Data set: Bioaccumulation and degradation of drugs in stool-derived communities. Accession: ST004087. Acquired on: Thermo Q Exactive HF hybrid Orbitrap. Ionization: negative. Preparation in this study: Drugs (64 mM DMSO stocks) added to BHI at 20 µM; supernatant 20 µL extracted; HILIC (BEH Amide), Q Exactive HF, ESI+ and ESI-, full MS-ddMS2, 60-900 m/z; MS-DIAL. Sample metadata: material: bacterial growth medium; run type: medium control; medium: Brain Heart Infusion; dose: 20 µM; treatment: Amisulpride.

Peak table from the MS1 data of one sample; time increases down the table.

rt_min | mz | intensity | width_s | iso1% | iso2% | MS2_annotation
0.34 | 231.932 | 5.1e6 | 3 | - | - |
0.34 | 115.920 | 1.6e6 | 2 | - | - |
0.34 | 190.928 | 4.4e6 | 10 | - | - |
0.34 | 257.035 | 1.9e6 | 1 | 9 | 12 |
0.35 | 112.985 | 9.0e6 | 3 | - | - |
0.35 | 217.017 | 1.7e6 | 2 | 7 | - | C8H9O5S-
0.39 | 393.278 | 2.2e6 | 2 | 25 | 29 |
0.39 | 128.035 | 2.9e6 | 3 | 6 | - |
0.41 | 242.140 | 4.3e6 | 2 | 11 | - |
0.41 | 180.103 | 2.9e6 | 2 | - | - |
0.41 | 166.050 | 2.7e6 | 2 | - | - |
0.41 | 256.134 | 2.4e6 | 1 | - | - |
0.42 | 121.029 | 3.0e7 | 1 | 8 | - |
0.42 | 150.019 | 9.9e6 | 2 | 6 | - |
0.42 | 228.124 | 3.4e6 | 2 | 10 | - | C11H18NO4-
0.42 | 112.985 | 3.3e7 | 2 | 2 | - |
0.42 | 189.076 | 1.9e7 | 2 | 8 | - | C8H13O5-
0.42 | 158.924 | 1.6e7 | 1 | - | - |
0.42 | 187.007 | 1.6e7 | 2 | 8 | 5 | C7H7O4S-
0.42 | 195.114 | 7.4e6 | 2 | 11 | - | C10H15N2O2-
0.42 | 188.986 | 3.7e6 | 2 | - | - |
0.42 | 68.995 | 3.6e6 | 2 | - | - |
0.42 | 126.904 | 3.4e6 | 2 | - | - |
0.42 | 136.040 | 3.0e6 | 2 | 9 | - |
0.42 | 154.980 | 2.9e6 | 2 | - | - |
0.42 | 203.002 | 2.4e6 | 2 | - | - |
0.42 | 122.024 | 2.4e6 | 2 | 6 | - |
0.42 | 160.920 | 2.1e6 | 2 | - | - |
0.42 | 229.098 | 1.6e6 | 3 | 14 | - |
0.43 | 126.952 | 4.0e6 | 1 | - | - | CH3O3S2-
0.43 | 146.938 | 2.6e6 | 7 | 3 | - |
0.45 | 160.841 | 1.7e6 | 3 | - | - |
0.45 | 162.838 | 1.6e6 | 3 | - | - |
0.46 | 61.987 | 3.1e6 | 3 | - | - |
0.46 | 193.090 | 2.4e6 | 3 | 9 | 5 |
0.47 | 242.140 | 2.9e6 | 2 | 13 | - |
0.47 | 228.124 | 6.3e6 | 2 | 11 | - | C11H18NO4-
0.47 | 253.062 | 2.1e6 | 2 | 18 | - |
0.48 | 130.087 | 3.5e6 | 3 | - | - |
0.48 | 214.108 | 2.2e6 | 2 | - | - | C10H16NO4-
0.49 | 101.024 | 1.9e6 | 3 | - | - |
0.49 | 200.092 | 4.0e7 | 3 | 10 | 1 | C9H14NO4-
0.49 | 299.161 | 1.6e6 | 3 | 15 | - | C14H23N2O5-
0.50 | 156.102 | 1.0e7 | 3 | 9 | - | C8H14NO2-
0.50 | 234.077 | 3.7e6 | 6 | 14 | - | C12H12NO4-
0.51 | 151.039 | 2.5e6 | 6 | - | - | C8H7O3-
0.52 | 200.129 | 1.1e7 | 3 | 11 | - |
0.52 | 112.985 | 1.5e7 | 5 | - | - |
0.52 | 140.035 | 9.9e6 | 2 | 6 | - |
0.52 | 307.073 | 4.1e6 | 2 | 17 | - |
0.52 | 142.087 | 3.3e6 | 5 | 10 | - |
0.53 | 126.952 | 1.0e7 | 2 | - | - | CH3O3S2-
0.53 | 186.077 | 1.0e7 | 5 | 10 | 1 | C8H12NO4-
0.53 | 151.039 | 6.6e6 | 1 | 9 | - |
0.53 | 175.061 | 5.4e6 | 2 | 7 | - | C7H11O5-
0.53 | 137.024 | 4.3e6 | 5 | 8 | - |
0.53 | 107.049 | 3.3e6 | 2 | 7 | - |
0.54 | 131.071 | 3.2e7 | 3 | 6 | 1 | C6H11O3-
0.54 | 186.113 | 4.5e6 | 3 | 10 | - | C9H16NO3-
0.54 | 428.186 | 3.6e6 | 3 | 21 | - |
0.54 | 234.113 | 3.0e6 | 5 | 14 | - |
0.54 | 167.046 | 2.3e6 | 2 | 7 | - | C7H7N2O3-
0.55 | 82.953 | 9.8e6 | 3 | - | - |
0.55 | 84.950 | 3.9e6 | 3 | - | - |
0.56 | 117.055 | 2.7e7 | 2 | - | - | C5H9O3-
0.56 | 145.050 | 7.2e6 | 2 | 6 | - | C6H9O4-
0.56 | 165.055 | 4.3e6 | 3 | - | - | 3-phenyllactic acid, C9H10O3 [M-H]-
0.56 | 129.019 | 3.2e6 | 2 | 7 | - |
0.56 | 210.077 | 2.1e6 | 3 | 12 | - | C10H12NO4-
0.56 | 153.066 | 1.6e6 | 5 | - | - |
0.56 | 115.003 | 2.2e6 | 4 | 4 | - | C4H3O4-
0.59 | 117.055 | 3.6e7 | 3 | 6 | 1 | C5H9O3-
0.59 | 165.055 | 5.5e6 | 3 | 10 | - | 3-phenyllactic acid, C9H10O3 [M-H]-
0.59 | 218.049 | 2.2e6 | 7 | 10 | - | C8H12NO4S-
0.60 | 89.024 | 2.2e7 | 3 | 4 | 1 |
0.60 | 161.045 | 3.2e6 | 5 | 7 | - | C6H9O5-
0.60 | 218.085 | 1.8e6 | 6 | - | - | C9H16NO3S-
0.61 | 112.985 | 1.1e7 | 3 | - | - |
0.61 | 110.957 | 6.4e6 | 2 | - | - |
0.61 | 129.055 | 6.1e6 | 2 | - | - |
0.61 | 259.109 | 3.4e6 | 6 | 19 | - |
0.62 | 103.039 | 1.3e7 | 3 | 5 | - | C4H7O3-
0.62 | 110.975 | 2.9e6 | 2 | - | - |
0.62 | 172.097 | 1.6e7 | 5 | 8 | 1 | C8H14NO3-
0.62 | 89.024 | 7.9e6 | 2 | - | - |
0.63 | 61.987 | 5.7e6 | 2 | - | - |
0.64 | 61.987 | 1.1e7 | 2 | - | - |
0.64 | 158.082 | 4.0e6 | 2 | - | - |
0.66 | 110.975 | 3.0e6 | 3 | - | - |
0.66 | 110.957 | 7.1e6 | 4 | 1 | - |
0.66 | 187.861 | 1.8e6 | 8 | - | - |
0.67 | 61.987 | 1.7e7 | 2 | - | - |
0.67 | 241.899 | 1.6e7 | 5 | 2 | 6 |
0.67 | 214.880 | 8.9e6 | 5 | 2 | 31 |
0.67 | 195.906 | 1.5e6 | 5 | - | - |
0.68 | 158.045 | 2.4e6 | 8 | 8 | - | C6H8NO4-
0.69 | 146.965 | 3.8e6 | 6 | - | - |
0.69 | 110.975 | 2.9e6 | 3 | - | - |
0.71 | 61.987 | 2.0e7 | 3 | - | - |
0.71 | 89.024 | 7.8e6 | 1 | - | - |
0.71 | 112.985 | 1.3e7 | 3 | - | - |
0.71 | 144.066 | 7.4e6 | 2 | 7 | - | C6H10NO3-
0.71 | 129.055 | 6.9e6 | 3 | - | - |
0.73 | 89.024 | 3.0e7 | 3 | 3 | 1 |
0.73 | 61.987 | 2.0e7 | 2 | - | - |
0.73 | 158.082 | 1.4e7 | 5 | 8 | - |
0.73 | 206.082 | 4.4e6 | 4 | 11 | - | N-acetylphenylalanine, C11H13NO3 [M-H]-
0.73 | 217.052 | 1.9e6 | 3 | 11 | - |
0.73 | 193.090 | 1.6e6 | 5 | 11 | - |
0.74 | 112.985 | 1.6e7 | 2 | 2 | 1 |
0.74 | 129.055 | 1.1e7 | 3 | 6 | 2 |
0.74 | 130.050 | 5.0e6 | 3 | 5 | - |
0.74 | 172.061 | 1.8e6 | 3 | 7 | - | C7H10NO4-
0.74 | 184.061 | 1.8e6 | 4 | 8 | - | C8H10NO4-
0.74 | 68.995 | 1.7e6 | 9 | - | - |
0.75 | 165.040 | 5.1e6 | 4 | 6 | - |
0.75 | 161.081 | 2.8e6 | 5 | 9 | - | C7H13O4-
0.75 | 101.024 | 2.7e6 | 4 | 5 | - |
0.75 | 131.034 | 5.2e6 | 1 | - | - |
0.75 | 202.108 | 3.0e6 | 6 | 9 | - | C9H16NO4-
0.75 | 247.063 | 2.6e6 | 3 | 8 | - |
0.76 | 163.039 | 1.6e6 | 4 | 11 | - |
0.77 | 112.985 | 1.4e7 | 7 | - | - |
0.77 | 227.013 | 3.4e6 | 3 | 9 | 6 | C8H7N2O4S-
0.78 | 131.034 | 1.8e7 | 2 | 5 | - |
0.78 | 312.193 | 2.4e6 | 5 | 17 | - |
0.78 | 267.099 | 2.0e6 | 3 | 13 | - | C12H15N2O5-
0.78 | 174.077 | 1.6e6 | 3 | 6 | - |
0.78 | 111.019 | 1.2e7 | 1 | - | - |
0.78 | 230.013 | 5.9e6 | 2 | 9 | 5 |
0.79 | 192.066 | 1.0e7 | 5 | 10 | - |
0.80 | 183.082 | 1.2e8 | 4 | 10 | - |
0.80 | 367.172 | 7.8e6 | 3 | 18 | - |
0.80 | 178.050 | 3.8e6 | 4 | - | - |
0.80 | 139.092 | 2.7e6 | 4 | 8 | - |
0.80 | 182.076 | 2.7e6 | 4 | - | - |
0.80 | 236.093 | 2.0e6 | 9 | 13 | - | C12H14NO4-
0.80 | 196.061 | 1.6e6 | 4 | 11 | - | C9H10NO4-
0.81 | 82.953 | 2.8e6 | 5 | - | - |
0.82 | 111.019 | 7.8e7 | 4 | 5 | 1 |
0.82 | 169.991 | 5.5e6 | 7 | 7 | 5 | C6H4NO3S-
0.82 | 126.001 | 3.8e6 | 8 | 6 | 4 | C5H4NOS-
0.82 | 188.092 | 1.8e6 | 8 | 9 | 11 |
0.82 | 147.066 | 2.5e7 | 3 | 6 | - | C6H11O4-
0.82 | 291.099 | 1.9e7 | 3 | 16 | 2 |
0.82 | 144.066 | 9.4e6 | 5 | 6 | - | C6H10NO3-
0.82 | 209.012 | 7.2e6 | 7 | 7 | 5 | C6H9O6S-
0.83 | 190.054 | 1.2e7 | 5 | 7 | 5 | N-acetyl-dl-methionine, C7H13NO3S [M-H]-
0.84 | 164.986 | 2.5e6 | 7 | 6 | - | C4H5O5S-
0.87 | 226.120 | 9.8e6 | 5 | 10 | - | C10H16N3O3-
0.87 | 342.088 | 7.7e6 | 5 | 11 | 4 | C12H16N5O5S-
0.87 | 287.089 | 3.2e6 | 5 | 12 | - |
0.89 | 281.124 | 2.9e6 | 7 | 14 | - |
0.90 | 240.135 | 3.3e6 | 7 | 16 | - |
0.90 | 414.171 | 2.0e6 | 3 | 16 | - |
0.91 | 241.119 | 5.7e7 | 5 | 12 | 1 | C11H17N2O4-
0.91 | 483.246 | 4.1e6 | 4 | 25 | 5 |
0.91 | 115.039 | 1.7e6 | 3 | - | - |
0.91 | 89.024 | 1.4e8 | 2 | - | - |
0.91 | 244.083 | 2.1e6 | 5 | - | - |
0.91 | 331.115 | 1.8e6 | 2 | - | - |
0.92 | 206.997 | 1.9e7 | 6 | - | - | C6H7O6S-
0.92 | 144.030 | 5.4e6 | 4 | 4 | - |
0.92 | 191.073 | 2.6e6 | 2 | 9 | - |
0.93 | 136.991 | 1.8e6 | 4 | - | - | C3H5O4S-
0.93 | 325.150 | 1.8e6 | 3 | - | - |
0.93 | 331.151 | 1.7e6 | 3 | - | - |
0.94 | 117.018 | 8.7e7 | 2 | - | - |
0.94 | 189.057 | 2.0e7 | 4 | 7 | 1 |
0.94 | 100.040 | 2.4e6 | 4 | - | - |
0.94 | 89.023 | 4.0e8 | 4 | 4 | 1 |
0.94 | 147.066 | 3.2e7 | 5 | 7 | - | C6H11O4-
0.94 | 218.103 | 3.0e7 | 4 | 10 | - |
0.94 | 112.985 | 1.6e7 | 5 | - | - |
0.94 | 188.061 | 5.0e6 | 4 | 6 | 28 |
0.94 | 130.087 | 4.9e6 | 3 | - | - |
0.94 | 243.968 | 3.7e6 | 4 | 10 | - |
0.94 | 187.041 | 3.7e6 | 4 | - | - |
0.96 | 336.130 | 5.4e6 | 3 | 15 | - |
0.96 | 437.214 | 2.1e6 | 3 | 18 | - |
0.97 | 99.008 | 1.1e7 | 2 | - | - |
0.98 | 116.035 | 3.2e6 | 4 | - | - |
0.98 | 117.018 | 6.2e8 | 3 | 5 | 1 |
0.98 | 73.029 | 1.8e7 | 2 | - | - |
0.98 | 130.087 | 7.0e6 | 2 | - | - |
1.00 | 73.029 | 1.9e7 | 5 | 4 | - |
1.00 | 99.008 | 1.3e7 | 4 | 4 | - |
1.00 | 288.965 | 1.9e6 | 5 | - | - |
1.00 | 291.120 | 3.2e6 | 4 | 16 | - |
1.01 | 257.028 | 2.9e6 | 5 | - | - |
1.01 | 116.998 | 2.0e6 | 3 | - | - |
1.02 | 117.041 | 1.2e7 | 6 | - | - |
1.02 | 130.087 | 8.1e6 | 3 | 7 | - |
1.02 | 173.093 | 4.1e6 | 8 | 10 | - | C7H13N2O3-
1.02 | 117.022 | 3.6e6 | 6 | - | - |
1.02 | 176.038 | 1.9e6 | 11 | - | - |
1.03 | 112.985 | 1.2e7 | 10 | - | - |
1.04 | 116.994 | 8.0e6 | 4 | - | - |
1.04 | 122.024 | 6.4e6 | 5 | 6 | - |
1.04 | 275.104 | 3.6e6 | 5 | 17 | - | C14H15N2O4-
1.06 | 133.050 | 2.3e6 | 5 | 8 | - |
1.07 | 238.021 | 1.6e6 | 13 | 9 | - | C7H12NO4S2-
1.08 | 225.088 | 6.7e7 | 5 | 11 | 1 | C10H13N2O4-
1.08 | 451.184 | 4.0e6 | 3 | 24 | - | C20H27N4O8-
1.09 | 328.188 | 2.9e6 | 9 | 18 | - | C15H26N3O5-
1.09 | 485.172 | 2.0e6 | 4 | 29 | 6 |
1.09 | 89.024 | 6.2e7 | 7 | - | - |
1.10 | 259.076 | 1.2e7 | 5 | 11 | 4 | C10H15N2O4S-
1.10 | 453.200 | 2.3e6 | 4 | 20 | - |
1.13 | 227.104 | 3.3e7 | 5 | 11 | 1 | C10H15N2O4-
1.14 | 212.056 | 2.4e6 | 4 | 10 | - | C9H10NO5-
1.14 | 188.056 | 2.0e6 | 10 | - | - | C7H10NO5-
1.16 | 103.003 | 1.7e6 | 2 | 4 | - |
1.16 | 89.024 | 2.4e7 | 3 | - | - |
1.18 | 103.003 | 1.7e6 | 5 | - | - |
1.20 | 112.985 | 9.0e6 | 2 | - | - |
1.20 | 291.099 | 2.6e6 | 6 | - | - |
1.23 | 274.120 | 4.0e6 | 8 | 14 | - |
1.25 | 102.055 | 1.7e6 | 2 | - | - |
1.26 | 112.985 | 1.1e7 | 5 | - | - |
1.26 | 164.071 | 3.0e6 | 8 | 11 | - | C9H10NO2-
1.26 | 207.077 | 2.6e6 | 7 | 12 | - |
1.26 | 145.061 | 2.3e6 | 4 | 6 | - |
1.28 | 133.050 | 7.5e6 | 2 | - | - |
1.28 | 130.050 | 3.2e7 | 3 | 5 | - |
1.29 | 88.040 | 4.1e6 | 6 | 4 | - |
1.29 | 204.087 | 2.7e6 | 8 | - | - | C8H14NO5-
1.29 | 340.188 | 2.5e6 | 16 | - | - | C16H26N3O5-
1.29 | 222.077 | 2.0e6 | 7 | 11 | - |
1.29 | 422.112 | 1.9e6 | 9 | 18 | - |
1.29 | 420.114 | 1.9e6 | 10 | - | - |
1.30 | 80.916 | 3.5e6 | 6 | - | - |
1.30 | 78.918 | 3.0e6 | 10 | - | - |
1.31 | 112.985 | 9.6e6 | 5 | - | - |
1.33 | 80.916 | 3.7e6 | 4 | - | - |
1.35 | 258.098 | 2.3e6 | 11 | - | - | C11H16NO6-
1.35 | 253.093 | 1.6e6 | 9 | 12 | - |
1.36 | 133.050 | 4.2e7 | 3 | - | - |
1.36 | 116.071 | 4.6e6 | 6 | 5 | - |
1.36 | 295.094 | 2.9e6 | 8 | - | - | C13H15N2O6-
1.36 | 249.088 | 2.7e6 | 9 | 14 | - | C12H13N2O4-
1.37 | 156.066 | 1.7e7 | 4 | - | - |
1.37 | 161.045 | 2.0e6 | 4 | - | - | C6H9O5-
1.38 | 225.088 | 2.9e7 | 5 | 11 | 1 | C10H13N2O4-
1.38 | 261.088 | 6.3e6 | 7 | 14 | - |
1.38 | 159.077 | 2.2e6 | 6 | - | - |
1.39 | 133.050 | 5.4e7 | 8 | - | - |
1.39 | 112.985 | 1.0e7 | 5 | - | - |
1.39 | 188.092 | 2.1e6 | 17 | 10 | - | C8H14NO4-
1.41 | 161.045 | 2.4e6 | 13 | - | - | C6H9O5-
1.42 | 156.066 | 2.9e7 | 6 | 7 | - |
1.42 | 134.053 | 3.0e6 | 13 | 14 | - |
1.43 | 116.071 | 2.1e6 | 5 | - | - |
1.44 | 256.094 | 1.8e6 | 8 | 10 | - |
1.45 | 184.061 | 1.9e6 | 7 | 8 | - | C8H10NO4-
1.46 | 210.088 | 6.5e6 | 8 | 11 | - | C9H12N3O3-
1.48 | 112.985 | 1.2e7 | 2 | - | - |
1.49 | 212.056 | 4.8e6 | 5 | 11 | - | C9H10NO5-
1.49 | 197.056 | 2.8e6 | 5 | 10 | 7 | C8H9N2O4-
1.51 | 112.985 | 1.3e7 | 3 | - | - |
1.51 | 168.033 | 2.2e6 | 7 | 5 | 6 | C4H10NO4S-
1.52 | 228.055 | 3.0e6 | 7 | - | - |
1.55 | 228.034 | 1.7e6 | 7 | 8 | 6 |
1.56 | 89.024 | 3.3e6 | 3 | - | - |
1.58 | 119.034 | 4.6e7 | 4 | 4 | 1 |
1.58 | 134.046 | 3.7e7 | 2 | - | - |
1.58 | 112.985 | 1.7e7 | 4 | 2 | - |
1.58 | 87.008 | 6.5e6 | 11 | - | - |
1.58 | 194.996 | 6.4e6 | 7 | 6 | 5 | C5H7O6S-
1.58 | 89.024 | 3.0e6 | 1 | - | - |
1.59 | 151.006 | 1.6e6 | 5 | 5 | 6 |
1.60 | 133.050 | 2.4e7 | 2 | - | - |
1.60 | 134.046 | 7.9e7 | 2 | - | - |
1.60 | 326.172 | 4.1e6 | 5 | 19 | - | C15H24N3O5-
1.60 | 361.162 | 3.0e6 | 5 | 19 | - |
1.61 | 568.299 | 2.1e6 | 5 | 32 | - |
1.62 | 241.119 | 7.6e7 | 6 | 12 | 1 |
1.62 | 133.050 | 1.9e7 | 2 | 2 | 29 |
1.62 | 483.246 | 1.8e7 | 4 | 25 | 4 |
1.62 | 87.008 | 4.1e6 | 3 | - | - |
1.62 | 304.115 | 2.0e6 | 6 | - | - |
1.62 | 375.177 | 1.9e6 | 10 | - | - |
1.63 | 134.046 | 9.8e7 | 3 | 6 | - |
1.63 | 355.113 | 4.5e6 | 6 | 14 | 2 | C13H18F3N2O6-
1.63 | 248.040 | 4.1e6 | 5 | 8 | - |
1.63 | 216.051 | 1.7e6 | 5 | 14 | - | C8H10NO6-
1.65 | 112.985 | 1.3e7 | 2 | - | - |
1.65 | 116.034 | 2.5e6 | 5 | - | - |
1.65 | 130.087 | 1.9e6 | 23 | - | - |
1.65 | 363.105 | 3.7e6 | 4 | 15 | - |
1.65 | 245.060 | 3.3e6 | 4 | 10 | 4 |
1.66 | 485.189 | 1.5e7 | 4 | 23 | 5 |
1.66 | 184.072 | 2.2e6 | 4 | - | - |
1.67 | 331.079 | 2.5e6 | 4 | 15 | - |
1.67 | 489.130 | 1.8e6 | 3 | 24 | - |
1.68 | 243.062 | 7.7e7 | 4 | 11 | 1 |
1.68 | 289.068 | 5.5e7 | 4 | 11 | 2 |
1.68 | 357.055 | 1.4e7 | 4 | 11 | 2 |
1.68 | 279.039 | 7.9e6 | 4 | 11 | 30 |
1.68 | 360.105 | 1.7e6 | 3 | 12 | - |
1.68 | 111.019 | 1.7e6 | 4 | - | - |
1.69 | 377.120 | 7.0e6 | 4 | 16 | 3 |
1.69 | 306.058 | 5.3e6 | 5 | 10 | 3 |
1.70 | 135.030 | 3.1e7 | 4 | 6 | - | C5H3N4O-
1.70 | 457.158 | 6.8e6 | 3 | 19 | 3 |
1.70 | 162.067 | 3.3e6 | 5 | 9 | - | C8H8N3O-
1.70 | 300.099 | 2.5e6 | 4 | 18 | - |
1.71 | 276.099 | 2.6e6 | 5 | 16 | - | C13H14N3O4-
1.72 | 443.142 | 9.3e6 | 3 | 19 | 2 |
1.72 | 455.142 | 6.1e6 | 3 | 19 | - |
1.72 | 204.087 | 1.6e6 | 7 | - | - | C8H14NO5-
1.72 | 112.985 | 1.5e7 | 4 | - | - |
1.72 | 213.088 | 1.4e7 | 4 | 9 | 1 | C9H13N2O4-
1.72 | 133.050 | 1.2e7 | 2 | - | - |
1.72 | 198.088 | 1.7e6 | 4 | 8 | - |
1.72 | 508.216 | 1.6e6 | 5 | 22 | - |
1.73 | 134.046 | 1.6e7 | 2 | - | - |
1.73 | 211.072 | 1.6e7 | 4 | 13 | 1 | C9H11N2O4-
1.73 | 191.019 | 2.1e6 | 15 | - | - |
1.74 | 312.095 | 1.2e8 | 4 | 12 | 2 |
1.74 | 199.072 | 4.2e7 | 3 | 8 | 1 |
1.74 | 466.169 | 2.0e7 | 3 | 20 | 3 |
1.74 | 478.169 | 8.2e6 | 3 | 21 | - |
1.74 | 380.083 | 6.6e6 | 5 | 14 | 2 |
1.74 | 480.185 | 5.5e6 | 3 | 24 | 4 |
1.74 | 266.090 | 5.5e6 | 4 | 11 | - |
1.74 | 128.034 | 2.1e6 | 5 | - | - |
1.74 | 112.051 | 2.1e6 | 2 | - | - |
1.75 | 302.066 | 4.5e6 | 4 | 11 | 35 |
1.75 | 206.996 | 2.2e6 | 5 | 8 | - | C6H7O6S-
1.75 | 259.130 | 2.1e6 | 4 | 12 | - |
1.75 | 249.055 | 1.6e6 | 4 | - | - | C8H13N2O5S-
1.76 | 161.045 | 4.5e6 | 2 | - | - | C6H9O5-
1.76 | 329.085 | 2.4e6 | 4 | 11 | - |
1.77 | 112.051 | 2.2e6 | 2 | 6 | - |
1.78 | 133.050 | 1.2e7 | 7 | 5 | - |
1.78 | 400.147 | 2.8e6 | 6 | - | - |
1.79 | 128.035 | 2.1e6 | 2 | - | - |
1.79 | 342.106 | 2.6e6 | 4 | 12 | 2 |
1.80 | 190.928 | 1.8e6 | 12 | 4 | - |
1.81 | 194.103 | 1.1e7 | 3 | 8 | 1 |
1.83 | 187.072 | 2.2e6 | 3 | 8 | - | C7H11N2O4-
1.83 | 113.035 | 2.2e6 | 3 | 4 | - |
1.84 | 75.008 | 3.4e6 | 7 | 2 | - |
1.84 | 128.035 | 2.1e6 | 2 | - | - |
1.84 | 161.045 | 1.1e7 | 4 | 7 | 1 | C6H9O5-
1.87 | 112.985 | 1.1e7 | 3 | - | - |
1.87 | 338.172 | 1.6e6 | 6 | 20 | - |
1.88 | 291.099 | 2.7e6 | 3 | 19 | - | C14H15N2O5-
1.89 | 275.104 | 1.1e7 | 4 | 15 | 1 |
1.89 | 503.215 | 3.9e6 | 3 | 26 | 5 |
1.89 | 312.157 | 3.5e6 | 4 | 17 | - | C14H22N3O5-
1.90 | 290.115 | 2.7e6 | 3 | 16 | - | C14H16N3O4-
1.90 | 540.268 | 1.6e6 | 3 | 29 | 6 |
1.91 | 130.087 | 2.0e6 | 10 | - | - |
1.91 | 183.113 | 2.0e6 | 4 | 12 | - | C9H15N2O2-
1.92 | 227.104 | 9.2e7 | 4 | 11 | 1 | C10H15N2O4-
1.92 | 455.215 | 2.5e7 | 3 | 22 | 4 |
1.92 | 379.137 | 9.8e6 | 3 | 17 | 2 |
1.92 | 341.097 | 7.9e6 | 5 | 15 | 2 |
1.92 | 244.083 | 1.6e6 | 9 | - | - | C10H14NO6-
1.92 | 151.025 | 5.2e7 | 2 | 5 | 1 |
1.92 | 112.985 | 1.1e7 | 3 | - | - |
1.92 | 277.156 | 2.5e6 | 3 | 21 | - |
1.92 | 290.100 | 1.8e6 | 5 | - | - |
1.92 | 201.034 | 1.6e6 | 4 | 7 | - | C7H9N2O3S-
1.94 | 542.226 | 2.7e6 | 3 | 33 | 7 |
1.94 | 314.115 | 1.1e7 | 3 | - | - |
1.94 | 407.167 | 2.2e6 | 5 | 16 | 4 |
1.95 | 112.985 | 1.1e7 | 3 | - | - |
1.97 | 133.050 | 4.4e6 | 6 | - | - |
1.97 | 374.209 | 1.8e6 | 6 | 24 | - |
1.97 | 89.024 | 1.6e6 | 10 | - | - |
1.98 | 293.049 | 4.2e6 | 6 | - | - |
1.98 | 179.056 | 3.5e6 | 6 | 7 | - |
1.98 | 342.240 | 3.0e6 | 4 | 16 | 2 |
1.99 | 249.136 | 1.8e7 | 3 | 13 | 1 |
1.99 | 295.141 | 3.2e6 | 3 | 15 | - | C13H19N4O4-
2.00 | 494.262 | 1.1e7 | 3 | 26 | 4 |
2.00 | 215.033 | 2.0e6 | 7 | 7 | 35 |
2.01 | 315.120 | 1.6e7 | 6 | 15 | 2 | C13H19N2O7-
2.01 | 112.985 | 1.1e7 | 3 | - | - |
2.01 | 185.045 | 6.6e6 | 4 | 9 | 1 |
2.02 | 243.171 | 4.2e7 | 3 | 13 | 1 |
2.02 | 423.235 | 3.2e6 | 3 | 21 | 5 |
2.02 | 170.057 | 2.2e6 | 5 | 8 | - | C6H8N3O3-
2.02 | 487.351 | 1.7e6 | 2 | 28 | - | C24H47N4O6-
2.03 | 471.262 | 2.3e6 | 3 | 26 | - |
2.04 | 174.077 | 3.1e6 | 5 | 8 | - | C7H12NO4-
2.05 | 263.140 | 1.8e6 | 3 | 14 | - |
2.05 | 230.103 | 1.6e6 | 3 | 11 | - |
2.07 | 224.866 | 7.4e6 | 3 | - | - |
2.08 | 206.997 | 4.2e6 | 3 | 7 | 5 | C6H7O6S-
2.08 | 373.069 | 1.5e6 | 3 | 13 | 5 | C12H16F3N2O6S-
2.09 | 259.076 | 1.4e7 | 3 | 11 | 4 | C10H15N2O4S-
2.09 | 277.156 | 7.2e6 | 3 | 15 | 2 | C15H21N2O3-
2.09 | 328.224 | 1.8e6 | 4 | 17 | - |
2.10 | 503.288 | 3.0e6 | 2 | 29 | 5 |
2.10 | 425.277 | 3.9e6 | 3 | 22 | 4 |
2.10 | 261.128 | 2.5e6 | 3 | 10 | 4 |
